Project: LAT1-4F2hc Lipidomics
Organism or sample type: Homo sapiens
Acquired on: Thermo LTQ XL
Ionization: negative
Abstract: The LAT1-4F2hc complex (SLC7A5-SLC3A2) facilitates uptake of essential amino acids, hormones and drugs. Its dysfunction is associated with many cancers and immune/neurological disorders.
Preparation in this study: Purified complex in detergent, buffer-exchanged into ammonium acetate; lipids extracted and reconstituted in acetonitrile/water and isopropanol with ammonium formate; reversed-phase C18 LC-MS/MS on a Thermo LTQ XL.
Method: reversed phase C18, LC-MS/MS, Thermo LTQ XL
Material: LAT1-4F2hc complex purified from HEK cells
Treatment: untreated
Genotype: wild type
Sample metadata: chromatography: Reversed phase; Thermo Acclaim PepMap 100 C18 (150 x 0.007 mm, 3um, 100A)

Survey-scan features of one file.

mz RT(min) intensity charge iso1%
1565.083 20.54 1.7e5 - -
921.512 20.54 1.5e5 1 46
836.494 20.54 1.5e5 - -
1613.079 20.54 1.3e5 1 90
826.466 20.54 1.0e5 - -
1477.066 20.54 8.5e4 - -
862.511 20.54 6.7e4 - -
816.437 20.54 6.0e4 - -
702.540 20.66 5.6e5 1 48
1446.075 20.66 1.9e5 1 94
1469.062 20.66 1.4e5 1 62
744.550 20.77 7.2e6 1 41
889.572 20.77 3.1e6 1 51
788.538 20.77 2.8e6 1 49
812.535 20.77 9.0e5 1 45
802.505 20.77 7.7e5 1 39
1472.091 20.77 1.9e5 1 91
915.585 20.77 1.6e5 1 43
1494.073 20.77 1.6e5 1 85
1521.095 20.77 1.5e5 1 75
1535.093 20.77 1.5e5 - -
870.489 20.77 1.1e5 1 45
1580.061 20.77 7.5e4 - -
627.470 20.77 5.9e4 - -
770.565 20.88 1.3e6 1 51
816.603 20.88 3.3e5 1 38
810.515 20.88 2.2e5 - -
880.520 20.88 1.6e5 - -
828.519 20.88 1.6e5 1 50
838.549 20.88 1.5e5 1 48
957.558 20.88 1.3e5 1 47
947.529 20.88 1.2e5 1 47
860.463 20.88 1.2e5 1 49
846.494 20.88 1.1e5 1 45
868.474 20.88 9.9e4 1 46
1578.046 20.88 8.3e4 - -
833.498 20.88 7.5e4 1 40
843.527 20.88 7.5e4 1 44
714.537 20.88 6.7e4 - -
818.620 21.01 1.1e6 1 54
752.554 21.01 9.4e5 1 50
814.552 21.01 5.0e5 1 42
808.591 21.01 4.0e5 - -
600.507 21.01 2.2e5 - -
886.606 21.01 2.2e5 1 40
796.577 21.01 8.7e4 1 50
866.546 21.01 8.4e4 1 52
860.630 21.15 6.9e5 1 48
850.599 21.15 2.2e5 - -
886.645 21.15 2.1e5 1 51
928.616 21.15 1.2e5 - -
820.539 21.15 1.2e5 - -
857.667 21.29 2.9e5 1 51
849.578 21.29 1.9e5 - -
847.637 21.29 8.6e4 1 50
1544.184 21.29 7.4e4 1 91
925.652 21.29 5.7e4 1 56
728.555 21.41 7.6e6 1 43
786.512 21.41 1.3e6 1 49
796.541 21.41 1.0e6 1 48
844.469 21.41 3.8e5 1 40
864.525 21.41 3.1e5 1 45
1482.103 21.41 3.1e5 - -
854.497 21.41 2.5e5 1 47
902.426 21.41 1.1e5 1 44
922.483 21.41 1.1e5 1 51
1506.108 21.41 1.0e5 - -
932.512 21.41 8.9e4 - -
912.454 21.41 7.9e4 - -
831.650 21.41 7.8e4 - -
875.591 21.41 6.0e4 - -
962.381 21.41 5.7e4 1 39
1564.066 21.41 5.4e4 - -
754.570 21.55 1.1e6 1 53
730.571 21.55 1.0e6 1 61
891.588 21.55 5.8e5 1 46
609.553 21.55 5.4e5 - -
812.525 21.55 2.5e5 1 39
723.531 21.55 2.2e5 - -
822.555 21.55 1.6e5 1 40
888.615 21.55 1.0e5 1 46
949.546 21.55 5.5e4 - -
772.581 21.69 9.2e5 1 47
599.525 21.69 8.3e5 1 38
798.595 21.69 5.0e5 1 42
917.603 21.69 2.5e5 1 57
830.537 21.69 2.0e5 - -
844.636 21.69 1.9e5 1 73
603.471 21.69 1.6e5 - -
840.567 21.69 1.5e5 1 38
780.585 21.69 1.1e5 1 48
856.552 21.69 8.8e4 - -
629.488 21.84 7.3e5 1 39
803.572 21.84 8.0e4 - -
655.504 21.98 7.5e5 1 44
816.571 21.98 6.8e5 1 44
665.532 21.98 5.0e5 1 39
842.585 21.98 4.1e5 1 47
846.653 21.98 1.9e5 1 47
838.552 21.98 7.2e4 - -
